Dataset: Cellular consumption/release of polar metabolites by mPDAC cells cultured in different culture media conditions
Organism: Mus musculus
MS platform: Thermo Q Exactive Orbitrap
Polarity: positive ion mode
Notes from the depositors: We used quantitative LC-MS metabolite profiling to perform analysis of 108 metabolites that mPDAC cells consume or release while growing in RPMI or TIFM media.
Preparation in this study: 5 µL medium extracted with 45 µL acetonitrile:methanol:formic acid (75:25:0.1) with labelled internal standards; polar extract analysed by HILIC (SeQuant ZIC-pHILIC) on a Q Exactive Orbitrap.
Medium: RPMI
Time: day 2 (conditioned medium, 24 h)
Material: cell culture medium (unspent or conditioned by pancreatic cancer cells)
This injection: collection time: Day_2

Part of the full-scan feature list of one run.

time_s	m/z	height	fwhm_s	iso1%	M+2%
590	90.042	2.7e5	14	-	-
590	74.210	2.6e5	8	-	-
590	115.923	2.6e5	12	-	-
590	211.764	2.6e5	19	-	-
590	88.810	2.5e5	12	-	-
590	72.399	2.5e5	12	-	-
590	159.583	2.3e5	15	-	-
590	74.187	1.9e5	15	-	-
591	464.156	4.4e5	9	-	-
591	188.458	4.2e5	7	-	-
591	116.071	4.1e5	12	-	-
591	92.482	3.9e5	14	-	-
591	115.918	3.7e5	11	-	-
591	85.182	3.7e5	18	-	-
591	256.784	3.7e5	14	-	-
591	205.905	3.6e5	16	-	-
591	384.585	3.6e5	19	-	-
591	158.611	3.6e5	15	-	-
591	74.202	3.5e5	12	-	-
591	261.000	3.4e5	9	-	-
591	206.015	3.2e5	8	-	-
591	197.556	3.1e5	20	-	-
591	237.908	3.1e5	20	-	-
591	121.901	3.0e5	18	-	-
591	74.211	3.0e5	15	-	-
591	99.431	2.9e5	6	-	-
591	294.443	2.8e5	13	-	-
591	94.786	2.8e5	19	-	-
591	74.852	2.7e5	22	-	-
591	85.162	2.6e5	13	-	-
591	106.000	2.6e5	15	-	-
591	121.251	2.5e5	14	-	-
591	98.002	2.5e5	18	-	-
591	85.196	2.4e5	8	-	-
591	78.099	2.3e5	20	-	-
591	72.699	2.1e5	21	-	-
593	350.419	4.2e5	21	-	-
593	271.361	3.7e5	13	-	-
593	360.173	3.7e5	18	-	-
593	98.798	3.7e5	15	-	-
593	224.282	3.6e5	6	-	-
593	137.071	3.5e5	20	-	-
593	138.011	3.4e5	20	-	-
593	165.624	3.4e5	18	-	-
593	162.562	3.3e5	16	-	-
593	85.189	3.3e5	7	-	-
593	137.963	3.2e5	9	-	-
593	227.562	3.2e5	20	-	-
593	115.956	3.1e5	11	-	-
593	74.192	3.0e5	13	-	-
593	128.005	3.0e5	12	-	-
593	74.223	2.9e5	11	-	-
593	130.864	2.9e5	18	-	-
593	109.809	2.8e5	20	-	-
593	98.953	2.8e5	18	-	-
593	245.199	2.8e5	14	-	-
593	107.608	2.7e5	19	-	-
593	115.960	2.7e5	9	-	-
593	115.018	2.6e5	13	-	-
593	115.964	2.6e5	18	-	-
593	86.420	2.4e5	14	-	-
593	74.217	2.2e5	16	-	-
593	90.458	2.1e5	12	-	-
593	98.802	2.1e5	19	-	-
594	151.110	6.0e5	13	-	-
594	294.448	5.3e5	17	-	-
594	662.513	5.3e5	14	-	-
594	424.000	5.2e5	18	-	-
594	85.052	4.7e5	16	-	-
594	159.590	4.7e5	15	-	-
594	250.887	4.1e5	14	-	-
594	133.074	4.0e5	15	-	-
594	184.731	3.8e5	19	-	-
594	506.436	3.8e5	15	-	-
594	360.177	3.7e5	14	-	-
594	264.962	3.6e5	16	-	-
594	149.337	3.6e5	16	-	-
594	638.340	3.5e5	13	-	-
594	167.680	3.4e5	22	-	-
594	173.116	3.3e5	19	-	-
594	115.618	3.3e5	18	-	-
594	255.203	3.3e5	12	-	-
594	125.071	3.2e5	8	-	-
594	74.221	3.1e5	13	-	-
594	103.912	3.0e5	20	-	-
594	119.328	2.9e5	20	-	-
594	102.385	2.8e5	12	-	-
594	82.646	2.7e5	21	-	-
594	87.603	2.7e5	15	-	-
594	117.451	2.6e5	19	-	-
594	142.305	2.5e5	21	-	-
594	75.486	2.4e5	5	-	-
594	85.205	2.1e5	9	-	-
594	70.637	2.0e5	13	-	-
595	523.458	5.7e5	18	-	-
595	192.273	3.7e5	19	-	-
595	485.010	3.4e5	15	-	-
595	245.195	3.3e5	20	-	-
595	411.560	3.1e5	19	-	-
595	119.962	2.9e5	18	-	-
595	74.024	2.8e5	22	-	-
595	93.018	2.7e5	8	-	-
596	188.446	3.7e5	13	-	-
596	232.649	3.6e5	15	-	-
596	85.185	3.4e5	20	-	-
596	151.048	3.4e5	7	-	-
596	425.097	3.3e5	9	-	-
596	384.581	2.6e5	11	-	-
596	78.775	2.0e5	15	-	-
597	128.023	3.9e5	9	-	-
597	152.110	3.6e5	20	-	-
597	662.495	3.0e5	12	-	-
597	115.942	2.1e5	11	-	-
598	261.080	4.8e5	8	-	-
598	147.115	4.1e5	15	-	-
598	115.948	2.9e5	6	-	-
598	159.592	2.5e5	11	-	-
600	355.369	3.3e5	292	-	-
600	153.100	2.8e5	5	-	-
600	127.087	2.5e5	76	-	-
600	116.035	2.4e5	9	-	-
600	165.105	2.3e5	11	-	-
600	181.128	2.0e5	11	-	-
600	108.151	1.9e5	7	-	-
600	81.563	1.5e5	9	-	-
601	257.045	4.6e5	14	-	-
601	87.056	4.5e5	12	-	-
601	407.046	3.2e5	9	-	-
601	132.077	2.5e5	9	-	-
601	535.065	2.5e5	7	-	-
602	290.085	1.6e5	14	-	-
602	131.091	1.3e5	12	-	-
603	432.239	4.5e5	44	-	-
603	335.071	2.0e5	6	-	-
603	199.181	1.8e5	111	-	-
603	214.017	1.6e5	13	-	-
604	179.084	2.5e5	8	-	-
604	318.130	2.4e5	15	-	-
604	553.890	2.4e5	7	-	-
604	74.060	1.8e5	10	-	-
604	158.082	1.7e5	23	-	-
604	209.171	1.6e5	11	-	-
604	429.027	1.1e5	7	-	-
604	188.476	1.0e5	5	-	-
604	586.852	1.0e5	10	-	-
606	172.990	4.9e5	13	-	-
606	166.098	3.1e5	223	-	-
606	110.072	2.5e5	25	-	-
606	159.057	2.4e5	14	-	-
606	424.080	1.8e5	5	-	-
606	226.181	1.0e5	10	-	-
606	469.807	9.6e4	19	-	-
606	159.475	9.5e4	6	-	-
607	196.092	3.0e5	8	-	-
607	177.025	3.0e5	12	-	-
607	150.113	1.8e5	12	-	-
607	190.072	1.8e5	6	-	-
607	668.038	1.7e5	10	-	-
607	163.108	1.5e5	14	-	-
607	299.136	1.5e5	11	-	-
607	244.192	1.4e5	18	-	-
607	89.079	1.3e5	18	-	-
607	340.948	1.2e5	8	-	-
607	224.129	8.3e4	14	-	-
607	98.804	8.1e4	7	-	-
607	271.143	8.0e4	7	-	-
607	272.118	7.7e4	8	-	-
607	184.109	7.3e4	6	-	-
607	94.786	6.6e4	7	-	-
607	167.136	6.4e4	7	-	-
608	219.077	5.5e5	11	-	-
608	415.212	2.3e5	20	-	-
608	185.093	2.0e5	56	-	-
608	115.965	1.1e5	8	-	-
608	166.087	8.4e4	7	-	-
608	180.045	8.0e4	13	-	-
608	98.952	6.8e4	11	-	-
608	98.775	6.3e4	7	-	-
609	86.060	3.8e5	20	-	-
609	91.058	3.4e5	11	-	-
609	90.074	3.0e5	11	-	-
609	87.044	2.0e5	10	-	-
609	115.088	1.9e5	11	-	-
609	160.097	1.6e5	36	-	-
609	356.373	8.7e4	13	-	-
610	186.107	3.2e5	17	-	-
610	157.074	2.5e5	21	-	-
610	128.954	2.2e5	8	-	-
610	107.081	1.9e5	11	-	-
610	76.076	1.5e5	84	-	-
610	233.125	1.1e5	10	-	-
610	240.171	7.8e4	12	-	-
612	227.125	4.4e5	24	-	-
612	144.066	2.7e5	27	-	-
612	175.119	1.5e5	15	-	-
612	210.098	1.5e5	15	-	-
612	156.084	1.2e5	6	-	-
612	400.888	1.0e5	5	-	-
612	201.088	7.8e4	14	-	-
612	541.365	6.8e4	7	-	-
